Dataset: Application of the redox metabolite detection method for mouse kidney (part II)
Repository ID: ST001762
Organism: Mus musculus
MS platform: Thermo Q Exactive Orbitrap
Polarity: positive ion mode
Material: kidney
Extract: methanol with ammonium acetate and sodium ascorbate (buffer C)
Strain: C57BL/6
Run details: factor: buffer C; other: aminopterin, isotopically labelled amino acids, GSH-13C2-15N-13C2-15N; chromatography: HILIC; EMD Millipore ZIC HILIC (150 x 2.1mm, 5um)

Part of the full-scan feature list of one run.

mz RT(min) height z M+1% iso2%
231.170 2.44 1.5e6 - - -
223.052 2.44 1.5e6 1 18 29
226.143 2.44 1.5e6 - - -
174.112 2.44 1.1e6 - - -
235.099 2.44 8.3e5 - - -
302.232 2.44 8.1e5 - - -
438.092 2.44 8.1e5 - - -
239.066 2.47 1.3e7 1 10 -
461.168 2.47 3.4e6 1 24 31
192.159 2.47 1.9e6 - - -
619.164 2.47 1.0e6 1 38 -
256.175 2.47 9.0e5 - - -
288.216 2.49 2.1e6 1 12 -
287.232 2.49 2.0e6 1 15 -
416.147 2.49 1.3e6 1 19 27
295.120 2.52 2.0e6 1 15 34
226.099 2.54 8.2e5 1 18 31
240.078 2.56 3.8e7 1 13 34
195.123 2.59 6.5e6 1 10 -
124.087 2.59 1.4e6 - - -
195.057 2.59 8.7e5 - - -
221.110 2.61 2.9e8 1 13 5
237.105 2.61 7.1e6 - - -
222.109 2.64 1.6e6 - - -
114.091 2.64 9.3e5 - - -
167.081 2.71 2.3e6 1 10 -
238.063 2.74 2.8e6 - - -
162.058 2.74 1.5e6 1 9 -
194.081 2.74 1.1e6 - - -
239.139 2.74 8.4e5 - - -
252.078 2.74 8.1e5 - - -
240.060 2.79 8.5e5 1 14 -
151.096 2.86 5.9e6 1 6 -
170.045 2.89 1.3e7 1 8 -
251.123 2.89 1.2e7 1 9 2
74.097 2.89 1.2e7 - - -
168.123 2.89 2.3e6 1 6 -
188.055 2.91 1.0e7 1 8 1
260.185 2.93 2.4e6 1 13 -
316.212 2.96 3.3e6 1 18 -
206.066 3.01 3.4e6 1 9 -
187.053 3.01 1.2e6 - - -
366.212 3.08 9.8e5 1 20 -
102.055 3.11 9.4e5 - - -
74.096 3.13 1.2e7 - - -
123.050 3.16 1.5e6 - - -
123.055 3.23 2.6e8 1 7 -
74.096 3.23 1.2e7 - - -
205.064 3.23 2.4e6 - - -
124.052 3.23 1.7e6 1 7 -
148.043 3.25 4.9e6 1 6 5
153.066 3.28 4.5e6 1 8 -
206.048 3.28 3.0e6 1 8 4
226.144 3.33 1.1e6 1 14 -
176.038 3.33 9.1e5 - - -
250.093 3.35 1.0e7 1 10 -
246.170 3.38 3.9e6 1 14 -
74.096 3.40 9.9e6 - - -
74.096 3.48 1.1e7 - - -
427.117 3.50 1.2e6 1 20 6
139.050 3.53 1.6e6 1 8 -
121.040 3.53 1.3e6 1 8 -
124.087 3.53 1.2e6 - - -
271.074 3.58 9.2e5 1 12 -
74.096 3.60 9.3e6 - - -
74.097 3.65 8.6e6 - - -
185.092 3.68 1.3e6 1 9 -
413.138 3.70 1.0e6 1 21 -
307.059 3.73 9.7e5 1 10 -
131.034 3.85 3.0e6 1 5 -
232.154 3.88 2.2e7 1 12 -
74.096 3.88 8.7e6 - - -
257.077 3.92 3.2e6 1 11 -
150.112 3.92 1.0e6 1 7 -
172.097 4.07 1.8e6 1 9 -
74.096 4.10 8.5e6 - - -
189.123 4.10 1.1e6 1 11 -
190.107 4.10 9.5e5 1 9 -
191.048 4.12 1.3e7 - - -
268.104 4.12 9.6e6 1 10 1
343.114 4.12 1.4e6 1 15 -
180.087 4.20 4.8e6 1 7 -
134.027 4.20 4.5e6 1 4 7
331.057 4.20 8.9e5 - - -
217.118 4.20 8.7e5 1 9 -
74.096 4.25 8.2e6 - - -
284.080 4.27 1.4e7 1 9 4
309.075 4.27 7.2e6 1 11 4
257.113 4.30 1.5e6 1 14 -
221.121 4.30 1.4e6 1 9 -
220.118 4.37 1.4e7 - - -
139.050 4.42 9.5e5 1 8 -
136.062 4.45 2.6e7 - - -
263.069 4.47 9.8e5 1 13 -
136.062 4.52 3.0e7 1 6 -
74.096 4.52 7.5e6 - - -
334.113 4.52 3.1e6 1 13 -
289.055 4.52 3.1e6 1 13 -
176.092 4.52 1.2e6 1 8 -
74.096 4.62 7.5e6 - - -
245.059 4.64 1.9e6 1 10 -
206.048 4.67 1.6e6 1 8 -
158.118 4.72 3.9e6 - - -
218.139 4.74 1.5e7 1 11 1
114.066 4.74 1.3e7 1 4 1
124.087 4.74 9.9e5 - - -
166.086 4.82 1.9e7 - - -
158.118 4.82 9.9e6 - - -
141.066 4.84 1.6e6 1 6 -
415.098 4.87 2.4e6 - - -
144.982 4.87 1.4e6 - - -
166.086 4.89 2.2e7 1 9 1
413.138 4.89 1.4e6 1 20 4
129.105 4.89 8.5e5 - - -
120.081 4.92 6.2e6 1 9 -
158.118 4.97 1.4e7 1 8 -
176.113 4.97 4.1e6 - - -
124.087 4.97 1.9e6 - - -
113.035 4.97 9.8e5 - - -
290.009 4.97 8.2e5 1 11 -
302.124 5.04 1.6e6 1 12 -
254.049 5.06 1.9e6 1 11 -
297.111 5.06 9.7e5 - - -
159.028 5.11 1.0e7 - - -
252.053 5.14 4.5e7 1 8 -
138.043 5.14 2.6e6 1 7 -
137.050 5.14 1.0e6 - - -
148.060 5.16 6.8e6 - - -
284.079 5.16 4.3e6 - - -
182.104 5.19 1.4e7 1 8 -
137.040 5.19 1.6e6 - - -
137.052 5.19 1.0e6 - - -
137.046 5.24 2.1e8 1 5 -
138.043 5.24 3.2e6 - - -
273.084 5.24 1.9e6 1 11 -
120.066 5.24 8.8e5 - - -
132.102 5.28 1.5e6 - - -
74.096 5.31 7.5e6 - - -
295.066 5.33 1.3e7 1 11 -
175.002 5.33 4.9e6 1 6 8
159.028 5.41 1.8e7 1 5 -
410.074 5.41 8.1e5 1 16 -
401.251 5.43 1.2e6 1 16 -
268.140 5.48 1.9e6 1 11 -
121.072 5.51 3.9e6 1 3 -
262.165 5.56 6.4e6 1 14 -
274.035 5.56 4.2e6 1 8 6
145.105 5.56 2.1e6 1 3 -
144.102 5.58 2.7e7 1 0 -
217.068 5.58 1.3e6 1 9 -
86.096 5.61 2.5e6 1 5 -
132.102 5.63 1.7e7 1 7 -
145.049 5.63 1.2e6 - - -
184.058 5.70 9.9e5 - - -
427.109 5.70 8.7e5 1 15 -
76.076 5.78 1.5e6 - - -
145.049 5.80 3.3e6 1 8 -
74.096 5.83 6.4e6 - - -
204.133 5.83 8.3e5 - - -
130.050 5.85 1.0e7 1 5 -
307.044 5.85 7.1e6 1 13 -
116.071 5.85 4.7e6 1 7 -
204.123 5.88 1.6e8 1 10 1
162.076 5.88 1.4e8 1 7 1
314.146 5.88 8.5e6 1 11 -
145.050 5.88 3.8e6 - - -
84.044 5.88 1.4e6 - - -
193.155 5.93 1.6e6 - - -
688.157 5.93 1.1e6 1 27 -
430.157 5.95 9.3e6 1 20 5
118.081 5.95 2.8e6 - - -
407.185 5.95 1.0e6 1 19 -
137.046 5.97 1.0e8 1 6 -
269.088 5.97 6.2e7 1 11 1
291.070 5.97 2.2e7 1 11 2
559.151 5.97 1.5e7 1 21 5
575.125 5.97 2.4e6 1 22 -
118.079 5.97 1.9e6 - - -
138.043 5.97 1.6e6 - - -
118.089 6.00 7.6e6 1 11 -
118.091 6.00 5.2e6 1 16 -
118.093 6.00 2.2e6 - - -
321.202 6.00 1.4e6 1 18 -
118.082 6.02 6.7e6 - - -
130.159 6.02 1.4e6 - - -
198.087 6.02 1.0e6 - - -
537.169 6.05 3.4e6 1 26 -
235.165 6.07 2.0e7 1 10 1
86.096 6.07 1.6e6 - - -
381.086 6.07 9.2e5 - - -
118.086 6.10 9.2e8 1 0 -
132.102 6.10 8.9e6 - - -
359.103 6.10 5.1e6 1 12 4
139.119 6.10 2.2e6 - - -
119.090 6.12 5.1e7 1 3 1
118.091 6.15 5.6e6 - - -
473.178 6.15 1.7e6 1 24 -
118.094 6.15 1.3e6 - - -
118.051 6.17 1.6e6 - - -
150.058 6.24 1.4e7 1 6 -
156.072 6.24 3.1e6 - - -
133.032 6.24 1.9e6 - - -
248.149 6.27 1.5e7 1 13 1
205.097 6.27 7.3e6 1 12 -
74.096 6.27 5.5e6 - - -
188.071 6.27 4.0e6 1 12 -
192.050 6.27 2.8e6 - - -
309.075 6.27 2.7e6 1 11 -
331.057 6.27 1.2e6 1 11 -
211.069 6.27 8.7e5 - - -
189.087 6.29 3.6e6 1 8 -
251.069 6.39 1.6e6 - - -
203.103 6.39 1.2e6 1 9 -
179.048 6.42 4.1e6 1 6 5
139.050 6.42 1.8e6 1 5 -
393.169 6.42 1.2e6 1 17 -
339.059 6.44 1.0e6 1 11 -
171.113 6.44 7.9e5 - - -
138.055 6.52 1.7e7 1 8 -
204.087 6.57 2.6e6 1 8 -
222.097 6.57 1.5e6 - - -
113.000 6.57 1.2e6 - - -
144.982 6.57 1.2e6 - - -
244.079 6.57 1.1e6 1 8 -
209.019 6.57 9.0e5 - - -
157.061 6.59 3.0e6 1 7 -
187.037 6.59 2.8e6 1 3 -
232.094 6.59 8.3e5 - - -
191.103 6.69 9.8e5 1 9 -
194.048 6.76 4.6e6 1 6 -
261.144 6.76 2.7e6 1 12 -
295.129 6.76 1.0e6 1 16 -
263.069 6.79 2.6e6 1 10 5
251.069 6.81 1.8e6 1 8 -
148.097 6.84 8.4e5 1 8 -
104.071 6.94 3.6e6 1 5 -
155.010 6.96 3.6e6 1 4 -
127.050 6.96 1.0e6 1 7 -
74.097 6.99 4.6e6 - - -
170.092 7.06 6.0e7 1 8 -
120.066 7.06 9.1e6 1 5 -
124.087 7.06 2.7e6 1 6 -
130.086 7.06 2.4e6 - - -
304.175 7.11 5.7e6 1 15 2
124.100 7.11 1.1e6 - - -
72.081 7.14 1.3e6 1 4 -
174.040 7.16 1.5e6 1 7 -
306.081 7.16 1.4e6 1 12 -
284.099 7.21 4.6e6 1 11 2
244.094 7.24 4.8e6 1 7 -
152.057 7.24 1.6e6 1 6 -
263.076 7.24 1.3e6 1 12 -
786.165 7.26 4.0e6 1 32 7
230.027 7.36 1.6e6 1 7 -
133.061 7.36 1.5e6 1 6 -
225.072 7.38 2.8e6 1 8 -
394.164 7.38 1.9e6 1 16 5
208.045 7.38 1.4e6 1 7 -
190.035 7.38 1.4e6 1 6 -
163.053 7.41 1.9e6 1 6 -
253.103 7.41 1.7e6 1 11 -
70.065 7.41 1.0e6 1 5 -
116.071 7.43 4.4e7 1 6 1
122.084 7.43 9.5e6 - - -
115.050 7.43 1.2e6 - - -
133.061 7.48 1.8e6 - - -
160.097 7.51 1.7e6 1 7 -
136.076 7.51 1.2e6 1 11 -
182.081 7.53 1.2e7 1 10 -
165.055 7.53 1.7e6 1 11 -
198.089 7.53 8.2e5 1 9 -
192.108 7.56 2.3e6 - - -
189.123 7.56 1.9e6 1 9 -
236.014 7.61 1.5e6 1 7 -
174.033 7.63 1.5e6 - - -
275.160 7.68 9.5e5 - - -
143.082 7.71 3.3e6 1 7 -
146.081 7.71 2.9e6 1 7 -
234.043 7.71 2.2e6 1 8 5
279.101 7.73 9.4e5 - - -
161.092 7.81 2.2e6 - - -
252.053 7.81 1.3e6 - - -
229.154 7.81 7.9e5 1 10 -
237.108 7.83 9.2e5 - - -
371.113 7.88 5.7e6 1 15 5
304.139 7.88 3.9e6 1 17 -
162.056 7.88 9.5e5 - - -
290.159 7.90 5.9e6 1 14 -
162.105 7.90 4.7e6 - - -
162.123 7.90 8.9e5 - - -
249.108 7.90 8.4e5 - - -
203.066 7.93 1.8e6 1 10 -
248.124 7.93 9.8e5 - - -
162.112 7.95 6.3e8 1 8 1
209.003 7.95 1.1e6 - - -
162.106 8.00 4.1e6 - - -
163.109 8.00 2.2e6 - - -
160.133 8.03 9.4e7 1 9 1
146.117 8.03 1.5e7 1 8 -
162.107 8.03 3.2e6 - - -
122.027 8.03 2.4e6 - - -
385.129 8.05 2.3e7 1 15 4
198.089 8.05 1.3e6 - - -
144.102 8.05 8.3e5 - - -
175.108 8.08 1.0e7 1 9 -
129.066 8.08 1.8e6 1 6 -
247.129 8.08 1.3e6 1 8 -
276.196 8.08 8.9e5 1 28 -
261.144 8.15 1.1e6 1 13 -
122.027 8.17 3.1e6 - - -
247.057 8.17 2.6e6 1 8 -
259.092 8.17 2.1e6 1 12 -
365.174 8.17 1.7e6 1 18 5
270.064 8.17 1.3e6 - - -
343.161 8.17 9.9e5 - - -
334.186 8.17 9.8e5 1 15 -
314.182 8.25 2.1e6 1 14 3
192.050 8.27 7.1e6 1 6 1
574.095 8.27 3.1e6 1 17 4
104.071 8.27 1.6e6 1 5 -
276.144 8.30 7.7e6 1 13 1
212.095 8.30 4.5e6 - - -
118.086 8.32 6.1e6 1 5 -
236.014 8.37 8.9e5 1 8 -
205.068 8.40 5.3e6 1 7 1
262.128 8.40 1.4e6 1 11 -
241.129 8.50 1.1e7 1 11 1
248.113 8.50 1.6e6 1 11 -
200.103 8.52 1.2e6 1 9 -
174.087 8.55 1.0e6 1 7 -
176.128 8.57 9.8e5 1 8 -
263.074 8.57 8.7e5 1 8 -
203.053 8.62 8.2e6 1 6 1
383.116 8.62 2.1e6 1 12 -
214.032 8.62 1.7e6 1 9 -
205.118 8.62 1.0e6 1 8 -
191.103 8.65 3.7e6 1 8 -
286.139 8.65 3.3e6 1 13 -
232.043 8.65 2.9e6 1 6 -
234.077 8.65 9.1e5 1 14 -
351.158 8.67 2.5e6 1 16 -
219.097 8.67 1.5e6 1 10 -
307.026 8.67 1.3e6 - - -
104.071 8.70 1.0e6 - - -
120.066 8.72 8.8e6 1 5 -
441.163 8.74 6.0e7 1 20 3
156.077 8.74 5.4e7 1 7 -
391.102 8.74 9.3e5 1 12 -
165.088 8.77 6.1e6 - - -
110.071 8.77 1.6e6 1 8 -
666.132 8.79 1.4e6 1 26 -
318.025 8.79 9.4e5 - - -
132.066 8.82 4.4e6 1 6 -
306.154 8.82 1.8e6 - - -
198.097 8.82 1.3e6 - - -
280.092 8.84 1.3e7 1 12 -
74.096 8.84 5.7e6 - - -
263.146 8.84 1.7e6 - - -
336.087 8.87 3.4e6 - - -
296.066 8.87 1.4e6 - - -
344.147 8.87 1.4e6 - - -
132.083 8.87 1.3e6 - - -
361.087 8.87 1.1e6 - - -
822.810 8.87 8.1e5 - - -
90.055 8.89 2.1e7 1 3 -
362.083 8.89 3.0e6 - - -
284.106 8.89 2.9e6 - - -
283.109 8.89 9.7e5 - - -
132.077 8.92 5.1e8 1 4 -
133.074 8.92 5.2e6 - - -
487.198 8.92 1.3e6 - - -
446.159 8.92 1.2e6 - - -
258.079 8.92 1.1e6 - - -
515.213 8.94 1.1e7 1 18 6
125.000 8.94 4.1e6 - - -
768.122 8.94 2.9e6 1 24 -
247.128 8.94 2.4e6 - - -
278.032 8.94 1.4e6 - - -
90.055 8.96 2.0e7 - - -
132.072 8.96 3.2e6 - - -
114.066 8.96 2.9e6 - - -
257.996 8.96 2.6e6 - - -
132.070 8.96 1.7e6 - - -
86.096 8.96 1.3e6 - - -
132.036 8.96 1.0e6 - - -
71.073 8.99 1.1e6 - - -
258.110 9.01 2.3e9 1 9 1
230.095 9.01 2.1e7 1 9 5
389.179 9.01 1.1e7 1 11 -
104.107 9.01 7.9e6 1 5 -
259.107 9.01 6.7e6 - - -
442.128 9.01 4.6e6 1 22 -
184.073 9.01 3.1e6 - - -
132.081 9.01 2.8e6 - - -
262.102 9.01 2.0e6 - - -
731.276 9.01 9.7e5 - - -
125.000 9.04 5.1e6 - - -
605.174 9.04 2.5e6 1 23 -
98.984 9.04 1.6e6 - - -
441.131 9.04 1.2e6 - - -
